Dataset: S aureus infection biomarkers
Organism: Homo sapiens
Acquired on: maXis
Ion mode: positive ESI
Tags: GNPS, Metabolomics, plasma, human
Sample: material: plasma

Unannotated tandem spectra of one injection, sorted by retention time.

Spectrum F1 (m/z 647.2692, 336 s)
115.040 ... 63; 190.086 ... 111; 205.091 ... 63; 255.116 ... 97; 271.141 ... 59; 299.101 ... 75; 299.139 ... 1000; 300.144 ... 166;
301.117 ... 77; 327.132 ... 101; 329.153 ... 56; 441.163 ... 67; 443.185 ... 107; 647.271 ... 173

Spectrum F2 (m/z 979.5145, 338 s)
120.080 ... 435; 129.102 ... 306; 130.051 ... 221; 136.075 ... 550; 147.077 ... 216; 216.099 ... 139; 230.112 ... 201; 248.123 ... 625;
269.125 ... 126; 297.152 ... 168; 398.199 ... 202; 416.212 ... 1000; 440.215 ... 227; 702.348 ... 153

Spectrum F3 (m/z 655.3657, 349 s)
265.103 ... 21; 337.163 ... 120; 338.163 ... 26; 339.176 ... 1000; 340.176 ... 137; 341.184 ... 28

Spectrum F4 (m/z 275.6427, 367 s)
86.097 ... 101; 104.108 ... 133; 125.000 ... 127; 184.071 ... 307; 188.924 ... 174; 196.930 ... 135; 212.946 ... 101; 214.940 ... 1000;
232.953 ... 144; 237.991 ... 167; 240.102 ... 93; 256.004 ... 490; 257.006 ... 91; 274.019 ... 177

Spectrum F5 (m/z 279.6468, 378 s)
104.106 ... 314; 112.988 ... 147; 125.001 ... 157; 131.002 ... 116; 136.930 ... 128; 149.012 ... 121; 154.941 ... 172; 172.953 ... 196;
184.072 ... 1000; 190.962 ... 364; 198.965 ... 338; 216.977 ... 582; 228.975 ... 232; 240.098 ... 131

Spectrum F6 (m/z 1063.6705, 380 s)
104.106 ... 179; 184.072 ... 394; 185.075 ... 21; 502.328 ... 51; 520.339 ... 1000; 521.342 ... 258; 522.345 ... 42; 526.328 ... 42;
542.320 ... 35; 544.339 ... 964; 545.342 ... 265; 546.345 ... 45; 1063.672 ... 289

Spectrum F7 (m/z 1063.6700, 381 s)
104.106 ... 224; 184.072 ... 469; 185.075 ... 26; 483.248 ... 22; 502.327 ... 53; 520.338 ... 1000; 521.342 ... 255; 522.344 ... 42;
526.328 ... 46; 542.321 ... 56; 544.338 ... 954; 545.341 ... 269; 546.345 ... 48; 1063.672 ... 195

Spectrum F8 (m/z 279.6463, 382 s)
104.107 ... 491; 124.999 ... 222; 131.001 ... 128; 136.930 ... 163; 149.012 ... 146; 154.942 ... 157; 162.945 ... 125; 172.952 ... 189;
180.958 ... 115; 184.072 ... 1000; 190.962 ... 507; 198.966 ... 191; 216.977 ... 698; 228.976 ... 208

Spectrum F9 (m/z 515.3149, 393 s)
86.097 ... 41; 104.106 ... 477; 146.981 ... 160; 184.071 ... 97; 216.977 ... 69; 228.978 ... 35; 240.099 ... 44; 313.272 ... 333;
449.198 ... 38; 459.247 ... 1000; 460.249 ... 43; 478.262 ... 49; 478.328 ... 155; 479.331 ... 49

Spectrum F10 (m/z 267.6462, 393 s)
104.107 ... 620; 112.991 ... 121; 125.000 ... 254; 131.000 ... 139; 136.929 ... 271; 149.009 ... 164; 154.939 ... 152; 162.946 ... 280;
172.953 ... 247; 184.073 ... 1000; 190.962 ... 694; 198.967 ... 349; 216.977 ... 871; 228.978 ... 268

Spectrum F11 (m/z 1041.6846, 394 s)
104.106 ... 195; 184.072 ... 418; 185.076 ... 25; 478.328 ... 53; 496.339 ... 1000; 497.342 ... 240; 498.345 ... 33; 528.345 ... 48;
546.355 ... 952; 547.359 ... 260; 548.362 ... 50; 1041.690 ... 214

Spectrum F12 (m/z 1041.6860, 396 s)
104.106 ... 243; 184.072 ... 507; 185.075 ... 31; 478.329 ... 57; 496.338 ... 1000; 497.342 ... 238; 498.342 ... 42; 518.318 ... 39;
528.344 ... 53; 544.337 ... 29; 546.354 ... 910; 547.357 ... 261; 548.359 ... 45; 1041.687 ... 143

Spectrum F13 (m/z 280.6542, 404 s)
104.106 ... 405; 112.990 ... 174; 124.998 ... 277; 131.000 ... 117; 136.931 ... 184; 149.012 ... 164; 154.941 ... 134; 162.942 ... 121;
172.953 ... 210; 184.073 ... 1000; 190.962 ... 494; 198.967 ... 188; 216.977 ... 656; 228.979 ... 234

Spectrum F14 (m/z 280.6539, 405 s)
104.106 ... 243; 112.992 ... 269; 124.999 ... 152; 131.000 ... 102; 136.928 ... 88; 149.022 ... 291; 154.941 ... 142; 162.947 ... 112;
172.952 ... 196; 184.073 ... 1000; 190.963 ... 467; 198.966 ... 118; 216.979 ... 480; 228.974 ... 128

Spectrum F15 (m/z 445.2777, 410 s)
121.065 ... 105; 123.079 ... 129; 141.053 ... 157; 149.058 ... 212; 151.074 ... 334; 167.070 ... 380; 169.049 ... 332; 169.085 ... 155;
195.064 ... 1000; 196.067 ... 138; 197.078 ... 155; 221.044 ... 101; 223.059 ... 586; 241.069 ... 146

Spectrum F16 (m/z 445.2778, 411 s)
121.063 ... 146; 123.078 ... 111; 141.051 ... 130; 149.058 ... 597; 151.077 ... 246; 167.069 ... 504; 169.046 ... 254; 169.085 ... 130;
177.055 ... 158; 193.049 ... 297; 195.064 ... 1000; 221.043 ... 340; 223.060 ... 545; 241.070 ... 139

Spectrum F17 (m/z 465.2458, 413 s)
98.982 ... 53; 143.017 ... 51; 155.007 ... 48; 169.046 ... 49; 178.104 ... 48; 197.073 ... 46; 235.080 ... 42; 292.302 ... 199;
292.986 ... 54; 310.307 ... 71; 353.130 ... 53; 392.168 ... 49; 409.180 ... 193; 465.243 ... 1000

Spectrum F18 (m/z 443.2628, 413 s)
125.022 ... 48; 149.059 ... 77; 151.037 ... 202; 167.070 ... 71; 169.047 ... 48; 179.033 ... 875; 180.038 ... 139; 184.073 ... 73;
193.049 ... 99; 195.063 ... 147; 211.062 ... 88; 221.044 ... 1000; 222.047 ... 129; 223.056 ... 63

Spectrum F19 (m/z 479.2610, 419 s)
181.106 ... 28; 184.074 ... 159; 240.094 ... 26; 303.176 ... 44; 310.311 ... 25; 339.294 ... 41; 341.292 ... 50; 341.314 ... 64;
349.131 ... 29; 405.126 ... 26; 409.178 ... 30; 423.200 ... 90; 477.279 ... 102; 479.262 ... 1000

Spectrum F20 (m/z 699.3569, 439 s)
89.060 ... 69; 101.063 ... 34; 104.105 ... 43; 109.067 ... 35; 129.093 ... 66; 133.083 ... 65; 147.043 ... 68; 159.104 ... 37;
184.072 ... 500; 191.128 ... 32; 373.216 ... 41; 487.283 ... 35; 546.352 ... 35; 699.359 ... 1000

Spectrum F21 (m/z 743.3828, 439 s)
104.105 ... 65; 127.074 ... 43; 133.082 ... 40; 147.049 ... 62; 178.117 ... 33; 184.073 ... 1000; 185.072 ... 37; 257.138 ... 36;
265.246 ... 35; 341.312 ... 36; 487.274 ... 36; 601.514 ... 120; 602.533 ... 55; 743.386 ... 218

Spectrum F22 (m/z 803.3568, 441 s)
129.090 ... 23; 146.981 ... 45; 184.072 ... 1000; 185.076 ... 48; 186.078 ... 27; 299.058 ... 31; 300.062 ... 48; 301.061 ... 86;
302.063 ... 35; 621.486 ... 36; 803.353 ... 517

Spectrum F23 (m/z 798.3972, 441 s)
104.106 ... 23; 133.082 ... 70; 177.102 ... 24; 184.072 ... 1000; 185.076 ... 62; 281.050 ... 34; 299.061 ... 493; 300.061 ... 131;
301.062 ... 61

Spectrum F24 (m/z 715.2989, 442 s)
111.078 ... 37; 116.080 ... 34; 177.107 ... 53; 184.073 ... 717; 185.072 ... 80; 191.129 ... 37; 299.064 ... 77; 300.063 ... 72;
301.056 ... 86; 302.052 ... 37; 575.503 ... 97; 576.505 ... 33; 577.522 ... 44; 715.302 ... 1000

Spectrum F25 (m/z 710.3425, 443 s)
133.084 ... 115; 147.048 ... 102; 147.101 ... 73; 177.115 ... 65; 184.069 ... 343; 185.078 ... 73; 191.076 ... 72; 195.049 ... 101;
251.137 ... 55; 281.051 ... 120; 299.062 ... 1000; 300.062 ... 250; 301.061 ... 103; 707.493 ... 81

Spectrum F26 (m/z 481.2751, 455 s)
167.057 ... 102; 184.073 ... 117; 223.062 ... 191; 224.054 ... 49; 225.041 ... 410; 226.044 ... 71; 227.039 ... 46; 281.048 ... 58;
299.058 ... 236; 300.059 ... 108; 301.058 ... 67; 425.207 ... 79; 479.259 ... 169; 481.278 ... 1000

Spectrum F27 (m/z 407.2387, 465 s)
86.097 ... 141; 125.001 ... 99; 134.998 ... 29; 171.003 ... 35; 173.100 ... 38; 184.073 ... 490; 185.072 ... 46; 189.001 ... 46;
203.017 ... 36; 262.254 ... 45; 264.267 ... 229; 331.223 ... 35; 351.179 ... 39; 407.239 ... 1000

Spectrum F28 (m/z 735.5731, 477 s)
124.996 ... 21; 184.072 ... 1000; 185.074 ... 133; 186.077 ... 57; 379.280 ... 329; 380.284 ... 103

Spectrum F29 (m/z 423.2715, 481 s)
86.099 ... 43; 123.083 ... 37; 142.121 ... 161; 143.125 ... 41; 163.011 ... 59; 184.072 ... 206; 189.006 ... 65; 216.977 ... 40;
264.263 ... 49; 277.230 ... 37; 343.197 ... 41; 367.196 ... 69; 421.255 ... 60; 423.270 ... 1000

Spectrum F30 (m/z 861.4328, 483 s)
103.022 ... 47; 121.027 ... 49; 133.085 ... 61; 147.048 ... 76; 148.048 ... 42; 184.072 ... 447; 191.076 ... 105; 227.038 ... 75;
268.002 ... 110; 269.006 ... 43; 283.018 ... 45; 283.996 ... 132; 284.994 ... 66; 861.436 ... 1000

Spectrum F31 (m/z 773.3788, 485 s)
147.047 ... 34; 184.072 ... 1000; 185.073 ... 73; 773.376 ... 404

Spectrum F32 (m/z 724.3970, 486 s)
133.081 ... 120; 145.067 ... 344; 146.982 ... 164; 147.047 ... 1000; 148.050 ... 171; 184.072 ... 961; 189.095 ... 176; 191.070 ... 225;
225.044 ... 208; 235.094 ... 111; 542.487 ... 815; 543.495 ... 129; 666.485 ... 385; 667.473 ... 172

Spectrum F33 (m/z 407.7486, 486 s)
86.095 ... 95; 124.999 ... 215; 163.016 ... 93; 169.019 ... 73; 174.989 ... 66; 181.026 ... 171; 184.073 ... 1000; 189.004 ... 154;
191.034 ... 63; 200.998 ... 101; 205.033 ... 71; 262.248 ... 69; 264.269 ... 281; 334.171 ... 130

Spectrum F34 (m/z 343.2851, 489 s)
86.095 ... 146; 91.049 ... 49; 124.999 ... 149; 145.011 ... 52; 171.021 ... 50; 184.071 ... 1000; 186.074 ... 55; 202.877 ... 64;
236.231 ... 59; 256.259 ... 71; 264.266 ... 650; 265.272 ... 132

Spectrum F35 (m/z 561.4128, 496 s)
149.032 ... 51; 184.075 ... 108; 213.046 ... 33; 221.143 ... 29; 231.086 ... 34; 279.080 ... 29; 559.144 ... 40; 559.414 ... 42;
559.488 ... 31; 561.411 ... 1000

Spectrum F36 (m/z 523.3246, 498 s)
104.105 ... 11; 184.072 ... 111; 185.075 ... 10; 393.189 ... 8; 465.246 ... 31; 466.250 ... 10; 467.261 ... 58; 468.266 ... 15;
521.309 ... 192; 523.324 ... 1000

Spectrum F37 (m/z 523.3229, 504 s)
104.107 ... 130; 124.997 ... 44; 145.097 ... 37; 184.073 ... 785; 185.075 ... 47; 217.123 ... 32; 260.241 ... 34; 266.209 ... 31;
378.771 ... 33; 465.245 ... 104; 467.263 ... 91; 468.265 ... 43; 521.310 ... 284; 523.321 ... 1000

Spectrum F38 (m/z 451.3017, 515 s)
103.023 ... 55; 149.137 ... 65; 184.071 ... 171; 189.873 ... 52; 191.189 ... 86; 339.174 ... 265; 403.349 ... 77; 449.293 ... 94;
451.299 ... 1000

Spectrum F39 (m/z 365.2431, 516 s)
135.117 ... 53; 149.019 ... 87; 184.042 ... 74; 184.073 ... 1000; 185.075 ... 65; 236.236 ... 92; 237.245 ... 61; 264.240 ... 64;
264.268 ... 491; 265.269 ... 150; 284.299 ... 75

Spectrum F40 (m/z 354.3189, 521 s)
95.072 ... 64; 99.066 ... 53; 114.076 ... 55; 124.998 ... 230; 126.002 ... 84; 166.167 ... 59; 184.073 ... 1000; 262.257 ... 96;
264.231 ... 83; 264.268 ... 417; 265.266 ... 96

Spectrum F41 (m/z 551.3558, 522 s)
86.100 ... 27; 104.108 ... 30; 107.089 ... 27; 165.098 ... 40; 184.075 ... 43; 225.103 ... 27; 495.299 ... 65; 549.338 ... 249;
551.358 ... 1000

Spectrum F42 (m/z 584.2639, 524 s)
211.084 ... 20; 227.117 ... 56; 269.105 ... 27; 271.110 ... 27; 271.143 ... 32; 286.130 ... 262; 287.134 ... 53; 299.139 ... 1000;
300.142 ... 168; 584.261 ... 33

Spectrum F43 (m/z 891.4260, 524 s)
133.083 ... 37; 145.068 ... 49; 147.047 ... 219; 148.047 ... 35; 184.074 ... 152; 185.077 ... 36; 188.097 ... 31; 191.074 ... 89;
192.080 ... 42; 225.046 ... 51; 284.005 ... 79; 341.307 ... 37; 342.309 ... 53; 891.427 ... 1000

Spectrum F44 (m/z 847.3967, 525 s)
124.999 ... 22; 147.047 ... 76; 149.050 ... 20; 184.072 ... 1000; 185.073 ... 51; 191.072 ... 50; 847.401 ... 376

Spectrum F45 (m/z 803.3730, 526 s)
146.981 ... 21; 184.073 ... 1000; 185.076 ... 45; 283.996 ... 24; 803.372 ... 180

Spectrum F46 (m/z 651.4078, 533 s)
184.073 ... 250; 185.075 ... 54; 329.125 ... 8; 367.180 ... 8; 371.169 ... 16; 521.279 ... 11; 593.334 ... 10; 595.344 ... 89;
596.338 ... 9; 596.364 ... 19; 597.345 ... 9; 649.288 ... 9; 649.394 ... 91; 651.407 ... 1000

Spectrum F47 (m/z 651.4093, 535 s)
184.073 ... 592; 185.074 ... 111; 539.270 ... 34; 593.323 ... 80; 595.343 ... 90; 649.336 ... 44; 649.393 ... 337; 651.408 ... 1000

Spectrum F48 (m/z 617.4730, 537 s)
184.075 ... 100; 214.964 ... 44; 264.265 ... 51; 331.953 ... 79; 337.234 ... 215; 338.228 ... 70; 339.245 ... 243; 340.255 ... 44;
393.977 ... 43; 475.986 ... 59; 540.010 ... 120; 558.023 ... 49; 615.455 ... 146; 617.471 ... 1000

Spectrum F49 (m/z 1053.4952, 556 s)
147.046 ... 198; 159.100 ... 41; 184.082 ... 55; 191.073 ... 78; 235.102 ... 38; 239.092 ... 44; 283.027 ... 40; 305.987 ... 40;
400.176 ... 40; 1053.493 ... 1000

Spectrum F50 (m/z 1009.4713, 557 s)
145.066 ... 17; 147.048 ... 78; 148.046 ... 20; 149.049 ... 35; 167.051 ... 28; 169.032 ... 15; 184.067 ... 15; 191.072 ... 39;
206.053 ... 23; 235.096 ... 24; 239.106 ... 17; 279.159 ... 16; 405.904 ... 16; 1009.467 ... 1000

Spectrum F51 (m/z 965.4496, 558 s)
133.084 ... 47; 145.064 ... 25; 147.001 ... 15; 147.048 ... 107; 148.044 ... 15; 165.058 ... 21; 189.096 ... 33; 191.076 ... 48;
193.075 ... 14; 299.065 ... 15; 305.981 ... 14; 331.167 ... 17; 921.204 ... 15; 965.443 ... 1000

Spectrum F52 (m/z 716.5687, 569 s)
184.072 ... 723; 247.244 ... 44; 252.267 ... 191; 264.266 ... 1000; 265.271 ... 278; 282.279 ... 106; 506.492 ... 66; 518.495 ... 177;
519.492 ... 56; 520.502 ... 68; 536.502 ... 103; 537.513 ... 50; 577.518 ... 52; 698.554 ... 48

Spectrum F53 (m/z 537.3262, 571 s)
147.124 ... 68; 253.041 ... 870; 254.048 ... 96; 271.054 ... 79; 282.277 ... 362; 283.281 ... 81; 309.044 ... 58; 309.105 ... 771;
310.108 ... 211; 327.111 ... 59; 365.165 ... 1000; 366.174 ... 179; 421.223 ... 118; 499.278 ... 109

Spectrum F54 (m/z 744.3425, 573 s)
107.087 ... 52; 119.086 ... 56; 184.072 ... 1000; 185.074 ... 78; 262.252 ... 40; 266.283 ... 49; 279.273 ... 56; 364.260 ... 169;
385.271 ... 474; 600.497 ... 69; 601.515 ... 67; 603.526 ... 118; 604.544 ... 73; 607.507 ... 45

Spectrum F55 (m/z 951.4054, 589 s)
107.086 ... 50; 145.063 ... 75; 147.048 ... 216; 177.113 ... 50; 184.073 ... 243; 188.102 ... 76; 192.070 ... 52; 193.081 ... 68;
195.051 ... 58; 355.076 ... 51; 780.548 ... 64; 782.557 ... 61; 783.558 ... 56; 951.407 ... 1000

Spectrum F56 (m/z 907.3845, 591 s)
89.058 ... 90; 133.082 ... 92; 146.978 ... 77; 147.045 ... 171; 184.074 ... 91; 189.095 ... 80; 191.071 ... 91; 283.019 ... 205;
284.001 ... 67; 305.982 ... 1000; 306.981 ... 150; 602.259 ... 55; 904.492 ... 79; 907.380 ... 385

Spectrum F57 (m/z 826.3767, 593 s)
133.088 ... 94; 145.051 ... 58; 145.069 ... 92; 147.047 ... 213; 166.089 ... 54; 184.072 ... 1000; 185.072 ... 60; 189.095 ... 69;
191.067 ... 55; 225.037 ... 56; 283.992 ... 57; 299.063 ... 123; 305.981 ... 75; 826.381 ... 274

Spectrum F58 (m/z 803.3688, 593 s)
146.983 ... 107; 147.047 ... 65; 148.045 ... 21; 184.073 ... 1000; 185.075 ... 81; 189.098 ... 24; 191.071 ... 32; 193.060 ... 29;
599.518 ... 26; 621.488 ... 106; 622.476 ... 33; 623.503 ... 77; 745.473 ... 53; 747.495 ... 31

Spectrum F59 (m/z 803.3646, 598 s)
89.059 ... 54; 95.078 ... 46; 145.063 ... 43; 146.981 ... 202; 147.047 ... 95; 184.071 ... 1000; 185.075 ... 75; 283.996 ... 47;
601.522 ... 72; 621.496 ... 71; 622.489 ... 90; 623.508 ... 108; 745.485 ... 97; 747.492 ... 44

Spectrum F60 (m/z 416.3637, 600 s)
122.071 ... 39; 123.078 ... 45; 135.079 ... 21; 150.067 ... 227; 151.074 ... 1000; 152.081 ... 143; 153.080 ... 21; 163.074 ... 30;
164.082 ... 35; 165.089 ... 22; 177.091 ... 87; 191.105 ... 266; 192.108 ... 37; 416.364 ... 113

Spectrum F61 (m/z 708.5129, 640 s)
383.143 ... 57; 439.218 ... 116; 495.273 ... 937; 496.280 ... 292; 497.275 ... 52; 551.338 ... 1000; 552.339 ... 260; 553.338 ... 76;
607.402 ... 630; 608.405 ... 208; 609.414 ... 60; 663.457 ... 490; 664.467 ... 247; 665.479 ... 53

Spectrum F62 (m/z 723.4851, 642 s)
361.273 ... 89; 439.201 ... 66; 440.208 ... 59; 495.267 ... 351; 496.265 ... 136; 551.330 ... 477; 552.335 ... 159; 553.338 ... 66;
607.396 ... 299; 608.395 ... 121; 663.442 ... 85; 664.459 ... 52; 685.438 ... 1000; 686.438 ... 193

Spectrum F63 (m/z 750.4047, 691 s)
181.093 ... 39; 432.922 ... 45; 693.345 ... 50; 709.304 ... 108; 709.385 ... 1000; 710.303 ... 61; 710.384 ... 499; 711.377 ... 627;
712.337 ... 63; 712.390 ... 97; 750.404 ... 61

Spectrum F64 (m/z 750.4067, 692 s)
653.306 ... 46; 655.298 ... 26; 693.344 ... 45; 695.359 ... 25; 709.242 ... 41; 709.380 ... 1000; 710.302 ... 45; 710.387 ... 475;
711.380 ... 450; 712.316 ... 34; 712.380 ... 159; 713.395 ... 31; 750.413 ... 34

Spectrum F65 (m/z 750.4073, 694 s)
654.334 ... 21; 694.346 ... 23; 709.384 ... 1000; 710.384 ... 490; 711.385 ... 556; 712.381 ... 185; 713.385 ... 28; 750.409 ... 23

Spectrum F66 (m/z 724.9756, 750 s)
582.025 ... 109; 602.030 ... 74; 681.952 ... 186; 682.961 ... 43; 683.955 ... 252; 684.937 ... 54; 685.957 ... 91; 701.962 ... 1000;
702.965 ... 124; 703.961 ... 496; 704.970 ... 57; 711.952 ... 146; 713.947 ... 84; 724.972 ... 39
